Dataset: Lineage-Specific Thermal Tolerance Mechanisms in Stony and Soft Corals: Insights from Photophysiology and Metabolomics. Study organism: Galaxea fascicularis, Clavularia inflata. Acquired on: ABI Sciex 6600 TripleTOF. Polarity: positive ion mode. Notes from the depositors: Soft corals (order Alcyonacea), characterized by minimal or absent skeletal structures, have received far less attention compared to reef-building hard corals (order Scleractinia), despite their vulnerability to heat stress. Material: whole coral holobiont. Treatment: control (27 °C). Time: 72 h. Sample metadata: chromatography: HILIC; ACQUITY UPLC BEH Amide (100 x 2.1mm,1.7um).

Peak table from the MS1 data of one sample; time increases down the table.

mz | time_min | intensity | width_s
159.067 | 5.17 | 1.4e6 | 42
245.149 | 5.18 | 5.7e6 | 7
165.088 | 5.18 | 1.4e6 | 7
112.051 | 5.18 | 1.1e6 | 26
143.081 | 5.20 | 1.5e7 | 3
114.091 | 5.20 | 1.3e7 | 4
126.077 | 5.20 | 6.7e6 | 3
141.005 | 5.20 | 1.1e6 | 16
289.139 | 5.21 | 5.7e6 | 3
162.066 | 5.21 | 4.1e6 | 3
206.113 | 5.21 | 1.8e6 | 5
199.098 | 5.21 | 1.2e6 | 3
196.133 | 5.22 | 4.8e6 | 4
116.071 | 5.22 | 4.6e6 | 10
144.066 | 5.22 | 4.3e6 | 8
322.990 | 5.22 | 1.7e6 | 15
160.106 | 5.23 | 8.0e6 | 6
98.071 | 5.23 | 6.6e6 | 13
85.051 | 5.23 | 1.5e6 | 8
126.066 | 5.23 | 1.4e6 | 32
186.077 | 5.23 | 1.4e6 | 18
94.065 | 5.23 | 1.3e6 | 9
198.112 | 5.23 | 1.2e6 | 3
240.159 | 5.23 | 1.1e6 | 3
160.090 | 5.25 | 9.0e6 | 3
212.128 | 5.25 | 8.7e6 | 5
679.282 | 5.25 | 7.7e6 | 3
665.267 | 5.25 | 6.8e6 | 3
540.219 | 5.25 | 4.2e6 | 4
161.094 | 5.25 | 4.2e6 | 5
120.102 | 5.25 | 4.0e6 | 9
190.107 | 5.25 | 3.9e6 | 5
160.085 | 5.25 | 3.5e6 | 5
95.060 | 5.25 | 2.8e6 | 25
203.103 | 5.25 | 2.4e6 | 6
415.171 | 5.25 | 2.2e6 | 9
165.058 | 5.25 | 2.0e6 | 3
177.066 | 5.25 | 1.8e6 | 6
790.314 | 5.25 | 1.6e6 | 4
201.123 | 5.25 | 1.4e6 | 3
429.187 | 5.25 | 1.4e6 | 9
383.145 | 5.25 | 1.3e6 | 7
83.060 | 5.26 | 8.4e6 | 20
126.077 | 5.26 | 8.2e6 | 13
97.076 | 5.26 | 4.8e6 | 52
112.062 | 5.26 | 3.8e6 | 11
136.087 | 5.26 | 2.1e6 | 36
175.098 | 5.26 | 2.0e6 | 32
96.081 | 5.26 | 1.5e6 | 13
170.117 | 5.26 | 1.5e6 | 3
160.111 | 5.26 | 1.4e6 | 5
177.114 | 5.26 | 1.3e6 | 36
127.073 | 5.26 | 1.2e6 | 5
171.113 | 5.26 | 1.1e6 | 7
81.045 | 5.26 | 1.1e6 | 6
125.071 | 5.27 | 8.2e6 | 3
178.107 | 5.27 | 5.9e6 | 3
239.139 | 5.27 | 4.7e6 | 4
144.982 | 5.27 | 2.2e6 | 56
192.102 | 5.27 | 2.2e6 | 5
285.192 | 5.27 | 2.1e6 | 5
117.066 | 5.27 | 1.7e6 | 7
200.128 | 5.28 | 5.9e6 | 5
256.154 | 5.28 | 2.6e6 | 3
218.150 | 5.28 | 2.1e6 | 3
84.081 | 5.28 | 2.0e6 | 18
138.103 | 5.28 | 1.1e6 | 32
186.089 | 5.29 | 1.2e7 | 3
225.123 | 5.29 | 3.1e6 | 3
189.123 | 5.29 | 1.9e6 | 3
141.102 | 5.29 | 1.8e6 | 5
140.082 | 5.29 | 1.6e6 | 21
226.144 | 5.29 | 1.3e6 | 24
160.046 | 5.29 | 1.2e6 | 7
216.098 | 5.30 | 1.2e7 | 4
102.091 | 5.30 | 8.8e6 | 4
163.110 | 5.30 | 7.2e6 | 4
224.058 | 5.30 | 4.7e6 | 3
154.074 | 5.30 | 2.7e6 | 4
97.040 | 5.30 | 1.4e6 | 36
158.071 | 5.30 | 1.2e6 | 35
393.297 | 5.31 | 1.5e6 | 9
481.313 | 5.31 | 1.5e6 | 3
98.096 | 5.32 | 1.2e7 | 3
184.095 | 5.32 | 3.3e6 | 3
267.109 | 5.32 | 1.7e6 | 3
101.073 | 5.32 | 1.5e6 | 5
159.113 | 5.32 | 1.1e6 | 14
198.053 | 5.33 | 6.0e6 | 5
230.082 | 5.33 | 4.3e6 | 3
244.049 | 5.33 | 3.7e6 | 11
663.199 | 5.33 | 2.9e6 | 3
72.081 | 5.33 | 2.7e6 | 13
148.097 | 5.33 | 2.5e6 | 3
218.139 | 5.33 | 1.8e6 | 6
395.097 | 5.33 | 1.6e6 | 3
514.156 | 5.33 | 1.5e6 | 3
409.014 | 5.33 | 1.4e6 | 5
404.635 | 5.33 | 1.4e6 | 4
165.113 | 5.33 | 1.3e6 | 12
168.063 | 5.34 | 1.2e7 | 9
498.178 | 5.34 | 1.1e7 | 4
474.176 | 5.34 | 9.1e6 | 4
625.242 | 5.34 | 8.3e6 | 4
480.180 | 5.34 | 6.5e6 | 4
502.149 | 5.34 | 5.6e6 | 4
329.102 | 5.34 | 5.3e6 | 5
647.224 | 5.34 | 5.0e6 | 3
496.143 | 5.34 | 4.4e6 | 4
641.219 | 5.34 | 4.0e6 | 4
351.101 | 5.34 | 3.7e6 | 3
351.083 | 5.34 | 3.6e6 | 5
329.119 | 5.34 | 3.1e6 | 4
80.050 | 5.34 | 2.8e6 | 13
183.149 | 5.34 | 2.8e6 | 5
480.166 | 5.34 | 2.7e6 | 3
669.206 | 5.34 | 1.6e6 | 3
438.128 | 5.34 | 1.5e6 | 3
499.149 | 5.34 | 1.4e6 | 5
482.165 | 5.34 | 1.3e6 | 4
518.141 | 5.34 | 1.2e6 | 5
415.625 | 5.34 | 1.1e6 | 3
303.155 | 5.36 | 7.2e6 | 4
190.045 | 5.36 | 6.5e6 | 7
164.128 | 5.36 | 5.1e6 | 28
233.113 | 5.36 | 3.1e6 | 6
198.112 | 5.36 | 2.7e6 | 5
183.113 | 5.36 | 2.1e6 | 7
422.150 | 5.36 | 1.8e6 | 3
301.139 | 5.36 | 1.5e6 | 5
502.165 | 5.36 | 1.2e6 | 5
209.077 | 5.36 | 1.1e6 | 3
147.078 | 5.37 | 6.9e6 | 10
142.086 | 5.37 | 1.9e6 | 13
98.060 | 5.38 | 3.4e6 | 22
258.149 | 5.38 | 2.4e6 | 4
100.072 | 5.38 | 2.1e6 | 8
146.065 | 5.38 | 2.0e6 | 7
201.113 | 5.38 | 1.1e6 | 4
132.077 | 5.39 | 1.0e7 | 3
118.086 | 5.39 | 9.3e6 | 7
123.092 | 5.39 | 1.4e6 | 46
196.133 | 5.40 | 9.0e6 | 5
274.104 | 5.40 | 4.5e6 | 4
168.077 | 5.40 | 1.3e6 | 7
272.035 | 5.40 | 1.2e6 | 12
171.063 | 5.40 | 1.2e6 | 3
194.117 | 5.41 | 7.8e6 | 9
250.053 | 5.41 | 2.5e6 | 15
146.067 | 5.41 | 2.0e6 | 5
162.085 | 5.41 | 1.7e6 | 5
276.155 | 5.41 | 1.6e6 | 4
298.137 | 5.41 | 1.5e6 | 4
230.069 | 5.41 | 1.2e6 | 9
215.104 | 5.41 | 1.1e6 | 10
177.077 | 5.41 | 1.1e6 | 15
142.050 | 5.41 | 1.1e6 | 5
183.062 | 5.42 | 5.1e6 | 4
190.107 | 5.42 | 5.0e6 | 16
205.044 | 5.42 | 1.4e6 | 3
123.067 | 5.42 | 1.4e6 | 27
137.071 | 5.42 | 1.1e6 | 13
118.086 | 5.43 | 1.2e7 | 5
214.130 | 5.43 | 7.2e6 | 5
162.073 | 5.43 | 5.5e6 | 6
162.069 | 5.43 | 2.8e6 | 9
201.087 | 5.43 | 2.0e6 | 26
101.079 | 5.44 | 1.0e7 | 3
148.043 | 5.44 | 8.9e6 | 5
122.071 | 5.44 | 6.3e6 | 32
219.097 | 5.44 | 2.0e6 | 13
216.123 | 5.44 | 1.9e6 | 5
266.031 | 5.44 | 1.5e6 | 16
423.137 | 5.44 | 1.3e6 | 6
73.076 | 5.44 | 1.2e6 | 9
126.077 | 5.45 | 7.2e6 | 5
76.076 | 5.45 | 6.1e6 | 4
160.088 | 5.45 | 6.0e6 | 13
160.090 | 5.45 | 5.0e6 | 5
160.106 | 5.45 | 3.8e6 | 5
202.108 | 5.45 | 2.1e6 | 17
201.123 | 5.45 | 1.4e6 | 5
198.079 | 5.45 | 1.2e6 | 9
291.130 | 5.47 | 7.1e6 | 9
254.161 | 5.47 | 5.1e6 | 11
244.165 | 5.47 | 2.2e6 | 4
160.133 | 5.47 | 1.9e6 | 4
173.082 | 5.47 | 1.8e6 | 44
311.182 | 5.47 | 1.1e6 | 3
101.079 | 5.48 | 8.4e6 | 9
665.267 | 5.48 | 6.7e6 | 9
679.282 | 5.48 | 6.5e6 | 8
152.074 | 5.48 | 5.6e6 | 3
183.076 | 5.48 | 3.5e6 | 6
306.155 | 5.48 | 3.2e6 | 5
112.062 | 5.48 | 2.9e6 | 8
114.103 | 5.48 | 2.1e6 | 9
85.076 | 5.48 | 2.0e6 | 53
377.138 | 5.48 | 1.5e6 | 11
174.077 | 5.48 | 1.4e6 | 34
397.160 | 5.48 | 1.2e6 | 11
136.062 | 5.48 | 1.2e6 | 27
258.108 | 5.48 | 1.1e6 | 6
182.092 | 5.49 | 2.1e6 | 13
196.097 | 5.49 | 1.8e6 | 5
270.156 | 5.49 | 1.4e6 | 7
177.126 | 5.50 | 9.5e6 | 3
85.028 | 5.50 | 8.2e6 | 3
173.092 | 5.50 | 4.8e6 | 5
181.097 | 5.50 | 2.2e6 | 7
549.219 | 5.50 | 1.3e6 | 13
208.118 | 5.50 | 1.2e6 | 25
71.050 | 5.51 | 1.4e6 | 4
137.082 | 5.51 | 1.4e6 | 36
71.048 | 5.51 | 1.1e6 | 4
175.108 | 5.52 | 4.9e6 | 4
124.087 | 5.52 | 4.0e6 | 23
258.145 | 5.52 | 3.4e6 | 3
229.168 | 5.52 | 2.7e6 | 4
85.040 | 5.52 | 2.3e6 | 15
292.114 | 5.52 | 2.3e6 | 7
139.087 | 5.52 | 1.1e6 | 27
141.066 | 5.53 | 1.2e6 | 13
165.088 | 5.53 | 1.1e6 | 25
104.071 | 5.54 | 5.1e6 | 4
135.067 | 5.54 | 2.6e6 | 26
232.110 | 5.54 | 2.5e6 | 5
102.066 | 5.54 | 2.1e6 | 17
114.066 | 5.54 | 1.5e6 | 21
126.077 | 5.55 | 7.9e6 | 3
365.105 | 5.55 | 7.7e6 | 3
160.089 | 5.55 | 3.5e6 | 6
234.121 | 5.55 | 3.2e6 | 3
117.066 | 5.55 | 1.8e6 | 9
138.066 | 5.55 | 1.4e6 | 32
216.098 | 5.55 | 1.4e6 | 5
127.073 | 5.55 | 1.2e6 | 28
112.051 | 5.55 | 1.1e6 | 13
172.133 | 5.57 | 1.1e7 | 5
120.066 | 5.57 | 6.0e6 | 3
131.082 | 5.57 | 5.0e6 | 13
161.082 | 5.57 | 2.3e6 | 17
172.084 | 5.57 | 2.0e6 | 4
162.069 | 5.57 | 1.4e6 | 5
237.079 | 5.57 | 1.2e6 | 3
212.139 | 5.58 | 4.8e6 | 5
248.139 | 5.58 | 4.2e6 | 7
177.066 | 5.58 | 1.6e6 | 27
153.066 | 5.58 | 1.4e6 | 4
177.077 | 5.58 | 1.2e6 | 15
98.071 | 5.59 | 7.3e6 | 11
110.071 | 5.59 | 6.0e6 | 38
96.056 | 5.59 | 5.1e6 | 36
134.071 | 5.59 | 3.1e6 | 36
111.055 | 5.59 | 3.0e6 | 28
230.114 | 5.59 | 2.4e6 | 4
150.077 | 5.59 | 2.1e6 | 37
96.044 | 5.59 | 1.3e6 | 46
288.131 | 5.60 | 9.5e6 | 3
344.218 | 5.60 | 8.8e6 | 3
244.142 | 5.60 | 4.2e6 | 3
243.098 | 5.60 | 2.8e6 | 3
75.789 | 5.60 | 2.3e6 | 3
199.108 | 5.60 | 2.0e6 | 4
212.128 | 5.60 | 1.9e6 | 5
186.077 | 5.60 | 1.8e6 | 7
99.067 | 5.60 | 1.7e6 | 44
145.108 | 5.60 | 1.7e6 | 7
285.145 | 5.60 | 1.3e6 | 5
129.066 | 5.60 | 1.1e6 | 11
127.087 | 5.60 | 1.1e6 | 35
170.118 | 5.61 | 1.6e7 | 4
341.110 | 5.61 | 4.0e6 | 3
186.100 | 5.61 | 1.7e6 | 3
221.993 | 5.61 | 1.6e6 | 5
100.112 | 5.61 | 1.2e6 | 19
126.077 | 5.62 | 8.7e6 | 5
112.062 | 5.62 | 3.6e6 | 8
94.930 | 5.62 | 3.1e6 | 2
295.154 | 5.62 | 2.1e6 | 7
177.088 | 5.62 | 1.5e6 | 27
208.100 | 5.62 | 1.5e6 | 4
140.093 | 5.62 | 1.4e6 | 18
114.091 | 5.63 | 7.2e6 | 6
186.112 | 5.63 | 5.0e6 | 8
102.091 | 5.63 | 4.7e6 | 10
217.154 | 5.63 | 3.7e6 | 4
113.071 | 5.63 | 3.0e6 | 13
187.144 | 5.63 | 1.2e6 | 4
264.134 | 5.63 | 1.1e6 | 5
193.120 | 5.64 | 1.4e6 | 4
627.153 | 5.65 | 1.4e7 | 3
200.032 | 5.65 | 1.4e7 | 11
218.150 | 5.65 | 5.3e6 | 3
256.106 | 5.65 | 4.9e6 | 3
201.123 | 5.65 | 1.7e6 | 3
665.110 | 5.65 | 1.6e6 | 3
606.225 | 5.65 | 1.2e6 | 3
230.079 | 5.65 | 1.2e6 | 3
198.112 | 5.66 | 1.0e7 | 4
148.087 | 5.66 | 1.6e6 | 10
171.076 | 5.68 | 8.0e6 | 17
182.118 | 5.68 | 4.4e6 | 5
109.076 | 5.68 | 2.6e6 | 47
96.928 | 5.68 | 2.4e6 | 5
592.611 | 5.68 | 1.3e6 | 6
131.129 | 5.68 | 1.1e6 | 13
94.930 | 5.69 | 1.2e7 | 6
176.092 | 5.69 | 9.5e6 | 4
314.787 | 5.69 | 6.1e6 | 7
370.754 | 5.69 | 4.2e6 | 7
452.700 | 5.69 | 4.2e6 | 7
508.666 | 5.69 | 2.4e6 | 5
148.097 | 5.69 | 2.3e6 | 11
316.785 | 5.69 | 2.3e6 | 6
372.752 | 5.69 | 2.1e6 | 5
412.765 | 5.69 | 1.9e6 | 7
590.612 | 5.69 | 1.9e6 | 6
550.677 | 5.69 | 1.6e6 | 7
289.139 | 5.70 | 8.8e6 | 5
232.110 | 5.70 | 7.6e6 | 5
454.698 | 5.70 | 2.0e6 | 7
299.183 | 5.70 | 2.0e6 | 4
168.113 | 5.70 | 1.3e6 | 7
103.050 | 5.70 | 1.2e6 | 22
510.664 | 5.70 | 1.1e6 | 7
132.077 | 5.71 | 1.4e7 | 3
90.055 | 5.71 | 1.2e6 | 6
436.726 | 5.71 | 1.1e6 | 9
135.047 | 5.72 | 4.2e6 | 4
278.952 | 5.72 | 3.0e6 | 16
200.128 | 5.72 | 1.8e6 | 13
415.171 | 5.72 | 1.8e6 | 4
215.139 | 5.72 | 1.7e6 | 5
578.175 | 5.72 | 1.7e6 | 11
114.091 | 5.73 | 7.1e6 | 3
148.076 | 5.73 | 3.5e6 | 4
120.081 | 5.73 | 2.9e6 | 4
182.057 | 5.73 | 2.6e6 | 4
197.129 | 5.73 | 2.0e6 | 5
294.929 | 5.73 | 1.3e6 | 14
272.161 | 5.73 | 1.2e6 | 3
354.780 | 5.73 | 1.1e6 | 9
167.083 | 5.74 | 6.2e6 | 4
244.129 | 5.74 | 3.7e6 | 5
276.155 | 5.74 | 2.2e6 | 3
210.112 | 5.74 | 2.0e6 | 5
106.065 | 5.74 | 1.5e6 | 4
122.096 | 5.74 | 1.2e6 | 5
130.097 | 5.75 | 1.6e6 | 10
184.133 | 5.76 | 3.3e6 | 5
376.929 | 5.76 | 2.2e6 | 15
392.906 | 5.76 | 1.2e6 | 12
182.117 | 5.78 | 5.6e6 | 3
226.119 | 5.78 | 4.2e6 | 3
160.901 | 5.78 | 3.1e6 | 17
186.123 | 5.78 | 2.6e6 | 3
196.097 | 5.78 | 2.3e6 | 4
703.222 | 5.78 | 2.2e6 | 3
142.086 | 5.78 | 1.9e6 | 4
292.139 | 5.78 | 1.9e6 | 3
347.208 | 5.78 | 1.8e6 | 8
717.237 | 5.78 | 1.6e6 | 3
133.099 | 5.79 | 9.9e6 | 3
117.055 | 5.79 | 3.0e6 | 5
190.144 | 5.79 | 1.5e6 | 4
170.058 | 5.80 | 1.2e7 | 3
163.109 | 5.80 | 4.1e6 | 3
102.091 | 5.81 | 1.1e7 | 2
179.074 | 5.81 | 3.3e6 | 4
170.118 | 5.82 | 2.9e6 | 3
163.110 | 5.83 | 9.6e6 | 4
85.028 | 5.83 | 9.1e6 | 5
132.109 | 5.83 | 8.8e6 | 5
209.103 | 5.84 | 1.9e6 | 4
233.149 | 5.85 | 1.4e7 | 3
107.073 | 5.85 | 4.9e6 | 4
203.139 | 5.85 | 4.7e6 | 3
134.060 | 5.85 | 1.8e6 | 3
191.074 | 5.86 | 4.5e6 | 3
135.066 | 5.86 | 2.2e6 | 2
160.061 | 5.86 | 1.7e6 | 7
227.102 | 5.88 | 7.6e6 | 5
185.092 | 5.88 | 6.1e6 | 7
267.095 | 5.88 | 4.3e6 | 4
80.050 | 5.88 | 1.7e6 | 5
184.084 | 5.90 | 7.5e6 | 4
197.092 | 5.90 | 5.2e6 | 5
137.071 | 5.90 | 3.2e6 | 3
199.071 | 5.90 | 3.1e6 | 5
200.116 | 5.90 | 2.7e6 | 4
163.087 | 5.90 | 2.2e6 | 4
161.063 | 5.91 | 8.7e6 | 3
209.092 | 5.91 | 5.3e6 | 5
199.107 | 5.91 | 5.3e6 | 5
183.077 | 5.91 | 2.6e6 | 5
181.097 | 5.91 | 2.1e6 | 5
217.118 | 5.91 | 2.0e6 | 7
187.098 | 5.91 | 2.0e6 | 5
201.088 | 5.91 | 1.9e6 | 16
